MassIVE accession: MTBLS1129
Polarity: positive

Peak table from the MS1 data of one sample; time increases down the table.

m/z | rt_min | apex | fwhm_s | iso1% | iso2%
422.148 | 2.37 | 2.7e3 | 2 | 41 | -
639.839 | 2.37 | 2.7e3 | 3 | 128 | -
401.251 | 2.37 | 2.7e3 | 2 | - | -
734.300 | 2.37 | 2.4e4 | 2 | 28 | 9
367.657 | 2.37 | 4.8e3 | 3 | 30 | -
405.603 | 2.37 | 4.4e3 | 2 | 40 | -
378.639 | 2.37 | 4.0e3 | 2 | - | -
218.977 | 2.37 | 3.9e3 | 8 | - | -
410.228 | 2.37 | 2.8e3 | 2 | - | -
640.089 | 2.37 | 2.8e3 | 2 | 46 | -
577.264 | 2.38 | 7.9e3 | 2 | 33 | -
387.628 | 2.38 | 3.0e3 | 2 | - | -
475.254 | 2.38 | 7.8e3 | 3 | 65 | -
475.504 | 2.38 | 7.8e3 | 2 | - | -
441.330 | 2.38 | 7.1e3 | 2 | - | -
633.335 | 2.38 | 6.3e3 | 2 | 91 | -
379.633 | 2.38 | 4.0e3 | 2 | - | -
484.739 | 2.38 | 3.1e3 | 2 | - | -
484.994 | 2.38 | 2.8e3 | 3 | 32 | -
682.371 | 2.39 | 3.6e3 | 2 | - | -
114.092 | 2.39 | 3.6e3 | 2 | - | -
718.375 | 2.39 | 2.8e3 | 3 | - | -
534.289 | 2.39 | 5.9e3 | 2 | 89 | -
239.966 | 2.39 | 5.4e3 | 3 | - | -
400.970 | 2.39 | 4.2e3 | 2 | - | -
658.836 | 2.39 | 3.0e3 | 5 | 73 | -
509.608 | 2.40 | 3.5e3 | 2 | 74 | -
401.223 | 2.40 | 3.1e3 | 2 | - | -
590.985 | 2.40 | 2.9e3 | 2 | - | -
437.764 | 2.40 | 5.8e3 | 2 | 45 | -
692.044 | 2.40 | 3.3e3 | 2 | 123 | -
459.245 | 2.40 | 2.9e3 | 2 | 48 | -
590.302 | 2.41 | 5.4e3 | 3 | 29 | -
472.925 | 2.41 | 2.9e3 | 2 | - | -
590.053 | 2.41 | 3.9e3 | 3 | - | -
488.728 | 2.41 | 3.5e3 | 2 | 62 | -
561.286 | 2.41 | 2.8e3 | 3 | 58 | -
442.559 | 2.42 | 2.3e4 | 2 | 70 | -
261.143 | 2.42 | 1.3e4 | 2 | - | -
231.910 | 2.42 | 4.4e3 | 20 | - | -
332.176 | 2.42 | 4.3e3 | 2 | - | -
390.184 | 2.42 | 3.9e3 | 2 | - | -
455.207 | 2.42 | 3.5e3 | 2 | 59 | -
663.337 | 2.42 | 3.3e3 | 3 | 62 | -
341.658 | 2.42 | 2.8e3 | 1 | - | -
207.149 | 2.43 | 8.4e3 | 2 | 14 | -
378.631 | 2.43 | 7.7e3 | 2 | 31 | -
718.306 | 2.43 | 7.3e3 | 2 | - | -
547.623 | 2.43 | 4.9e3 | 2 | 21 | -
190.123 | 2.43 | 3.8e3 | 2 | - | -
362.197 | 2.43 | 3.1e3 | 2 | - | -
676.345 | 2.43 | 3.1e3 | 3 | - | -
198.944 | 2.43 | 2.9e3 | 5 | - | -
558.289 | 2.43 | 3.6e3 | 3 | - | -
366.840 | 2.43 | 3.6e3 | 2 | 56 | -
549.760 | 2.43 | 3.0e3 | 3 | - | -
558.039 | 2.43 | 2.8e3 | 2 | 89 | -
256.954 | 2.43 | 2.7e3 | 41 | - | -
283.175 | 2.44 | 1.7e4 | 2 | 14 | -
533.667 | 2.44 | 3.5e3 | 2 | - | -
300.204 | 2.44 | 2.8e3 | 2 | - | -
666.826 | 2.44 | 2.7e3 | 2 | - | -
686.316 | 2.44 | 1.2e4 | 2 | - | -
362.637 | 2.44 | 8.0e3 | 2 | 34 | -
239.969 | 2.44 | 5.4e3 | 3 | - | -
533.866 | 2.44 | 4.9e3 | 2 | - | -
321.130 | 2.44 | 3.7e3 | 2 | - | -
654.314 | 2.44 | 2.7e3 | 2 | - | -
155.155 | 2.45 | 1.4e4 | 2 | 12 | -
504.935 | 2.45 | 3.0e3 | 3 | - | -
316.212 | 2.45 | 7.1e3 | 2 | 17 | -
239.966 | 2.46 | 5.9e3 | 3 | - | -
547.952 | 2.47 | 8.2e3 | 3 | 88 | -
434.876 | 2.47 | 4.1e3 | 2 | 59 | -
451.261 | 2.48 | 3.6e3 | 2 | 39 | -
461.249 | 2.48 | 3.2e3 | 2 | - | -
89.507 | 2.48 | 3.1e3 | 88 | - | -
458.554 | 2.48 | 9.9e3 | 2 | 81 | -
471.205 | 2.48 | 4.2e3 | 3 | 73 | -
687.324 | 2.48 | 4.2e3 | 4 | 61 | -
679.353 | 2.48 | 3.4e3 | 2 | 34 | -
199.189 | 2.48 | 3.3e3 | 23 | - | -
491.756 | 2.48 | 3.0e3 | 2 | - | -
274.968 | 2.48 | 2.7e3 | 3 | - | -
477.561 | 2.49 | 1.5e4 | 2 | 75 | -
301.120 | 2.49 | 1.0e4 | 3 | 14 | -
715.833 | 2.49 | 3.9e3 | 2 | 70 | -
384.773 | 2.49 | 9.4e3 | 2 | 49 | -
520.238 | 2.50 | 1.1e4 | 3 | 82 | -
174.024 | 2.50 | 1.0e4 | 2 | - | -
760.880 | 2.50 | 7.7e3 | 3 | 76 | -
505.265 | 2.50 | 5.4e3 | 3 | 90 | -
490.211 | 2.50 | 4.1e3 | 2 | 91 | -
779.851 | 2.50 | 3.6e3 | 3 | 80 | -
520.243 | 2.50 | 1.0e4 | 3 | 88 | -
761.379 | 2.50 | 5.4e3 | 2 | - | -
168.025 | 2.51 | 3.2e3 | 35 | - | -
269.126 | 2.51 | 1.8e4 | 2 | - | -
188.069 | 2.51 | 5.0e3 | 3 | - | -
236.070 | 2.51 | 3.5e3 | 3 | - | -
247.144 | 2.51 | 3.1e3 | 2 | - | -
198.941 | 2.52 | 1.6e4 | 1 | - | -
318.880 | 2.52 | 1.2e4 | 2 | - | -
88.023 | 2.52 | 9.6e3 | 1 | - | -
151.035 | 2.52 | 7.7e3 | 87 | - | -
231.907 | 2.52 | 7.5e3 | 10 | - | -
100.112 | 2.52 | 7.4e3 | 2 | - | -
120.080 | 2.52 | 6.1e3 | 2 | - | -
77.039 | 2.52 | 5.0e3 | 3 | - | -
216.951 | 2.52 | 3.9e3 | 2 | - | -
317.057 | 2.52 | 2.9e3 | 1 | - | -
167.012 | 2.52 | 1.8e4 | 110 | - | -
255.945 | 2.52 | 1.3e4 | 65 | - | -
585.375 | 2.52 | 6.8e3 | 2 | 38 | -
239.966 | 2.52 | 6.5e3 | 10 | - | -
218.974 | 2.53 | 4.0e3 | 75 | - | -
523.234 | 2.53 | 1.5e4 | 2 | 82 | -
392.678 | 2.53 | 1.3e4 | 2 | 43 | -
765.368 | 2.53 | 1.2e4 | 2 | 82 | -
392.928 | 2.53 | 1.1e4 | 2 | - | -
517.914 | 2.53 | 3.8e3 | 2 | 82 | -
535.882 | 2.53 | 3.5e3 | 2 | 67 | -
295.126 | 2.54 | 3.8e3 | 2 | - | -
517.907 | 2.54 | 3.3e3 | 2 | 95 | -
396.872 | 2.54 | 1.5e4 | 2 | 59 | -
263.138 | 2.54 | 9.0e3 | 3 | - | -
594.805 | 2.54 | 3.3e3 | 2 | 33 | -
130.159 | 2.55 | 1.2e4 | 2 | 8 | -
560.254 | 2.55 | 4.2e3 | 2 | 85 | -
820.901 | 2.55 | 3.3e3 | 2 | 45 | -
588.777 | 2.55 | 3.1e3 | 2 | - | -
588.528 | 2.55 | 2.8e3 | 2 | 77 | -
327.204 | 2.56 | 2.4e4 | 3 | - | -
344.227 | 2.56 | 1.6e4 | 2 | 14 | -
220.063 | 2.56 | 6.3e3 | 2 | - | -
365.156 | 2.56 | 4.7e3 | 2 | - | -
327.200 | 2.56 | 2.2e4 | 3 | 15 | -
167.549 | 2.56 | 4.6e3 | 103 | - | -
139.018 | 2.57 | 8.5e3 | 117 | - | -
481.221 | 2.57 | 6.8e3 | 2 | 39 | -
218.977 | 2.57 | 3.7e3 | 4 | - | -
378.161 | 2.57 | 3.1e3 | 2 | 45 | -
547.761 | 2.58 | 5.5e3 | 2 | 56 | -
491.751 | 2.58 | 4.9e3 | 1 | 54 | -
372.219 | 2.58 | 3.1e3 | 3 | 52 | -
358.197 | 2.58 | 9.2e3 | 2 | - | -
472.287 | 2.58 | 6.4e3 | 3 | 50 | -
298.039 | 2.58 | 4.4e3 | 6 | - | -
583.278 | 2.59 | 1.5e4 | 2 | 57 | -
401.837 | 2.59 | 5.9e3 | 2 | 55 | -
246.170 | 2.60 | 2.3e4 | 2 | 13 | -
621.317 | 2.60 | 2.0e4 | 3 | - | -
660.775 | 2.60 | 1.7e4 | 2 | - | -
221.166 | 2.60 | 1.5e4 | 2 | - | -
770.735 | 2.60 | 1.4e4 | 2 | - | -
660.919 | 2.60 | 1.4e4 | 2 | - | -
770.569 | 2.60 | 1.2e4 | 2 | 116 | -
661.059 | 2.60 | 1.0e4 | 2 | - | -
660.629 | 2.60 | 1.0e4 | 3 | - | -
771.066 | 2.60 | 8.9e3 | 2 | - | -
578.302 | 2.60 | 8.7e3 | 2 | - | -
993.301 | 2.60 | 8.2e3 | 2 | 38 | -
578.430 | 2.60 | 7.1e3 | 2 | - | -
578.182 | 2.60 | 6.8e3 | 2 | - | -
792.075 | 2.60 | 6.4e3 | 3 | 71 | -
678.926 | 2.60 | 6.3e3 | 2 | - | -
578.558 | 2.60 | 5.7e3 | 3 | - | -
660.488 | 2.60 | 4.8e3 | 2 | 27 | -
924.878 | 2.60 | 4.4e3 | 2 | - | -
236.999 | 2.60 | 4.4e3 | 40 | - | -
679.496 | 2.60 | 3.8e3 | 2 | - | -
594.308 | 2.60 | 3.6e3 | 2 | - | -
993.107 | 2.60 | 3.2e3 | 3 | - | -
777.056 | 2.60 | 3.2e3 | 2 | - | -
925.079 | 2.60 | 3.0e3 | 2 | - | -
695.071 | 2.60 | 2.9e3 | 2 | - | -
671.347 | 2.60 | 2.8e3 | 2 | - | -
792.578 | 2.60 | 2.7e3 | 2 | - | -
621.449 | 2.61 | 2.3e4 | 2 | - | -
709.653 | 2.61 | 2.0e4 | 2 | 42 | -
621.573 | 2.61 | 1.7e4 | 2 | - | -
710.506 | 2.61 | 1.7e4 | 2 | - | -
621.196 | 2.61 | 1.6e4 | 3 | 71 | -
993.502 | 2.61 | 1.3e4 | 2 | 11 | -
827.755 | 2.61 | 1.3e4 | 2 | - | -
993.705 | 2.61 | 1.3e4 | 2 | - | -
828.756 | 2.61 | 1.1e4 | 2 | - | -
834.414 | 2.61 | 1.1e4 | 2 | 79 | -
834.581 | 2.61 | 1.0e4 | 2 | - | -
452.731 | 2.61 | 9.8e3 | 3 | 43 | -
679.067 | 2.61 | 9.5e3 | 2 | - | -
993.905 | 2.61 | 9.2e3 | 2 | - | -
715.498 | 2.61 | 8.8e3 | 2 | - | -
715.355 | 2.61 | 8.4e3 | 3 | - | -
679.212 | 2.61 | 7.4e3 | 2 | - | -
679.351 | 2.61 | 6.8e3 | 2 | - | -
715.643 | 2.61 | 6.4e3 | 2 | - | -
621.818 | 2.61 | 6.1e3 | 2 | - | -
715.214 | 2.61 | 6.0e3 | 2 | - | -
661.202 | 2.61 | 5.9e3 | 2 | - | -
